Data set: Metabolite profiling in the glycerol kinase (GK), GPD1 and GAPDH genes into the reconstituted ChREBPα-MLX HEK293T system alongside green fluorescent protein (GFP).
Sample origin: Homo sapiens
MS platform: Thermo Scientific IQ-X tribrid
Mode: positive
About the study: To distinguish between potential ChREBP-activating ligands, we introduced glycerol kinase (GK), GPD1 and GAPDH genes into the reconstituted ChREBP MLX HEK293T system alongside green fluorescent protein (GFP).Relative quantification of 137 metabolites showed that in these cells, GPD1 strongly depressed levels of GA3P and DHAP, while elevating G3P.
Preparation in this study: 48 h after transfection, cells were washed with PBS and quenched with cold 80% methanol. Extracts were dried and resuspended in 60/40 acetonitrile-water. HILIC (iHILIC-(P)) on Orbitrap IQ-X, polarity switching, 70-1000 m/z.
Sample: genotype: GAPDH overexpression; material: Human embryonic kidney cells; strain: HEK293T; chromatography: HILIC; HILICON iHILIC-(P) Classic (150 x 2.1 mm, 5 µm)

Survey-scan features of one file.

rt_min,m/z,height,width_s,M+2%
15.20,764.585,4.9e4,6,-
15.20,644.646,4.7e4,8,-
15.20,346.839,4.4e4,8,-
15.20,650.654,4.4e4,6,-
15.20,446.796,4.2e4,8,-
15.20,728.628,4.2e4,6,-
15.20,606.690,4.0e4,6,-
15.20,568.734,4.0e4,8,-
15.20,94.926,3.9e4,6,-
15.20,666.628,3.9e4,6,-
15.23,260.858,5.8e5,11,-
15.23,420.753,4.3e5,9,-
15.23,542.691,2.6e5,8,-
15.23,138.920,2.6e5,14,-
15.23,360.815,2.4e5,11,-
15.23,476.719,1.8e5,8,-
15.23,482.753,1.7e5,9,-
15.23,544.754,1.6e5,9,-
15.23,558.665,1.5e5,9,-
15.23,520.709,1.5e5,8,-
15.23,422.751,1.5e5,9,-
15.23,262.856,1.3e5,9,-
15.23,606.754,1.3e5,9,-
15.23,644.710,1.3e5,8,-
15.23,582.710,1.0e5,8,-
15.23,176.866,8.5e4,6,-
15.23,478.717,8.4e4,8,-
15.23,766.648,8.0e4,6,-
15.23,302.810,7.8e4,9,-
15.23,642.647,7.7e4,8,-
15.23,728.692,7.3e4,8,-
15.23,484.752,7.1e4,8,-
15.23,522.707,7.1e4,8,-
15.23,362.813,7.1e4,9,-
15.23,744.666,6.6e4,9,-
15.23,704.648,6.6e4,8,-
15.23,546.752,6.6e4,8,-
15.23,176.883,6.5e4,11,-
15.23,608.753,5.9e4,6,-
15.23,620.665,5.8e4,6,-
15.23,646.708,5.7e4,8,-
15.23,220.864,5.6e4,11,-
15.23,768.647,5.2e4,6,-
15.23,742.603,4.9e4,8,-
15.23,598.657,4.4e4,8,-
15.23,804.603,4.2e4,8,-
15.23,866.604,4.2e4,6,-
15.23,584.708,4.1e4,8,-
15.23,342.803,4.1e4,8,-
15.23,680.603,3.9e4,6,-
15.25,398.771,3.1e5,9,-
15.25,436.727,2.1e5,9,-
15.25,460.771,1.5e5,9,-
15.25,560.727,1.4e5,9,-
15.25,498.727,1.2e5,9,-
15.25,622.728,1.1e5,9,-
15.25,400.769,1.0e5,9,-
15.25,536.683,9.0e4,11,-
15.25,438.725,9.0e4,9,-
15.25,660.684,8.9e4,11,-
15.25,492.693,8.8e4,8,-
15.25,560.663,8.3e4,9,-
15.25,574.639,7.8e4,8,-
15.25,598.684,7.6e4,8,-
15.25,782.622,7.1e4,8,-
15.25,562.726,6.3e4,9,-
15.25,682.666,6.2e4,9,-
15.25,462.770,5.6e4,8,-
15.25,662.682,5.5e4,8,-
15.25,500.726,5.2e4,8,-
15.25,658.621,5.1e4,8,-
15.25,720.622,5.0e4,8,-
15.25,624.727,5.0e4,8,-
15.25,698.640,5.0e4,8,-
15.25,760.640,4.9e4,9,-
15.25,636.639,4.9e4,8,-
15.25,784.620,4.6e4,8,-
15.25,538.681,4.4e4,9,-
15.25,494.691,4.2e4,9,-
15.28,370.755,3.1e5,9,-
15.28,376.789,2.7e5,9,-
15.28,180.872,1.6e5,12,-
15.28,414.745,1.6e5,9,-
15.28,372.753,1.4e5,9,-
15.28,378.787,9.8e4,9,-
15.28,476.745,9.7e4,9,-
15.28,338.832,8.6e4,11,-
15.28,416.743,7.5e4,9,-
15.28,576.701,6.7e4,9,-
15.28,514.701,6.6e4,9,-
15.28,638.702,6.4e4,8,-
15.28,576.637,5.9e4,8,-
15.28,452.701,5.8e4,9,-
15.28,318.784,5.1e4,9,-
15.28,327.194,5.0e4,22,-
15.28,676.658,4.7e4,8,-
15.28,798.596,4.7e4,9,-
15.28,98.926,4.6e4,14,-
15.28,600.682,4.1e4,8,-
15.28,478.743,4.0e4,8,-
15.30,94.932,1.0e5,16,-
15.41,287.245,2.1e5,40,-
15.54,184.920,2.0e5,10,-
15.54,124.087,1.5e5,167,-
15.54,98.071,1.5e5,6,-
15.54,250.892,1.2e5,10,-
15.54,306.859,9.8e4,11,-
15.54,168.946,9.4e4,8,-
15.54,290.885,9.1e4,8,-
15.54,372.831,4.6e4,10,-
15.54,234.918,4.5e4,11,-
15.54,162.113,4.3e4,10,-
15.60,132.077,2.4e5,10,-
15.60,234.077,9.0e4,70,-
15.60,167.082,4.0e4,146,-
15.65,156.139,4.0e4,159,-
15.79,83.060,2.0e5,21,-
15.79,117.066,5.9e4,156,-
15.79,97.991,4.0e4,153,-
15.81,123.055,6.7e5,156,-
15.81,104.071,5.1e5,153,-
15.81,199.181,5.1e5,158,-
15.81,250.051,3.5e5,84,-
15.81,136.062,3.3e5,156,9
15.81,289.238,3.0e5,153,-
15.81,102.128,2.9e5,158,-
15.81,171.138,2.4e5,158,-
15.81,208.170,2.4e5,161,-
15.81,90.091,2.2e5,158,-
15.81,268.104,2.2e5,154,-
15.81,88.076,2.1e5,154,-
15.81,88.112,2.1e5,158,-
15.81,120.066,2.0e5,154,-
15.81,239.139,2.0e5,138,-
15.81,99.055,1.9e5,156,9
15.81,144.982,1.8e5,154,-
15.81,266.056,1.8e5,63,-
15.81,128.071,1.7e5,158,-
15.81,95.061,1.7e5,154,-
15.81,194.085,1.6e5,149,-
15.81,371.316,1.6e5,13,-
15.81,194.118,1.5e5,156,-
15.81,202.180,1.5e5,159,-
15.81,123.041,1.5e5,153,19
15.81,90.055,1.4e5,156,-
15.81,132.102,1.3e5,161,-
15.81,158.154,1.2e5,159,-
15.81,250.082,1.2e5,61,-
15.81,100.112,1.1e5,153,-
15.81,194.154,1.1e5,154,-
15.81,125.071,1.1e5,158,-
15.81,112.087,1.1e5,156,-
15.81,310.202,1.0e5,149,-
15.81,279.094,1.0e5,156,-
15.81,184.074,1.0e5,101,-
15.81,72.081,9.1e4,136,-
15.81,146.981,8.7e4,112,-
15.81,81.045,8.6e4,92,-
15.81,306.264,8.4e4,13,-
15.81,168.066,8.2e4,149,-
15.81,135.102,8.1e4,151,-
15.81,226.144,8.1e4,154,-
15.81,187.127,8.0e4,161,13
15.81,86.060,8.0e4,81,-
15.81,166.087,7.9e4,156,-
15.81,149.024,7.5e4,158,-
15.81,147.113,7.5e4,114,-
15.81,111.055,7.4e4,159,-
15.81,279.160,7.4e4,137,-
15.81,241.155,7.0e4,137,-
15.81,226.181,6.5e4,153,-
15.81,421.174,6.4e4,137,-
15.81,96.045,6.3e4,156,-
15.81,133.080,6.1e4,159,-
15.81,86.097,5.9e4,154,-
15.81,126.055,5.9e4,161,-
15.81,130.086,5.8e4,156,-
15.81,102.055,5.8e4,156,-
15.81,155.154,5.8e4,159,-
15.81,163.133,5.8e4,158,-
15.81,129.066,5.7e4,158,-
15.81,113.107,5.6e4,83,-
15.81,84.081,5.6e4,112,-
15.81,159.077,5.5e4,154,-
15.81,113.071,5.0e4,156,-
15.81,101.071,4.9e4,159,-
15.81,100.076,4.9e4,159,-
15.81,247.094,4.8e4,119,-
15.81,218.187,4.7e4,45,-
15.81,209.165,4.7e4,143,-
15.81,224.128,4.6e4,119,-
15.81,115.123,4.4e4,123,-
15.81,70.065,4.4e4,156,-
15.81,195.123,4.4e4,156,-
15.81,240.160,4.4e4,154,-
15.81,111.092,4.4e4,161,-
15.81,147.077,4.3e4,154,-
15.81,117.102,4.3e4,159,-
15.81,400.245,4.2e4,13,-
15.81,150.055,4.0e4,136,-
15.81,290.269,4.0e4,40,-
15.81,205.144,3.9e4,153,-
15.84,207.124,4.3e4,104,-
15.84,125.107,4.2e4,159,-
15.89,120.024,4.3e4,149,-
15.89,143.040,4.1e4,148,-
16.19,190.108,6.1e4,149,-
16.19,84.044,4.6e4,26,-
16.19,127.087,4.1e4,159,-
16.19,97.040,4.1e4,156,-
17.79,104.107,1.1e5,154,-
17.98,287.245,5.2e4,31,-
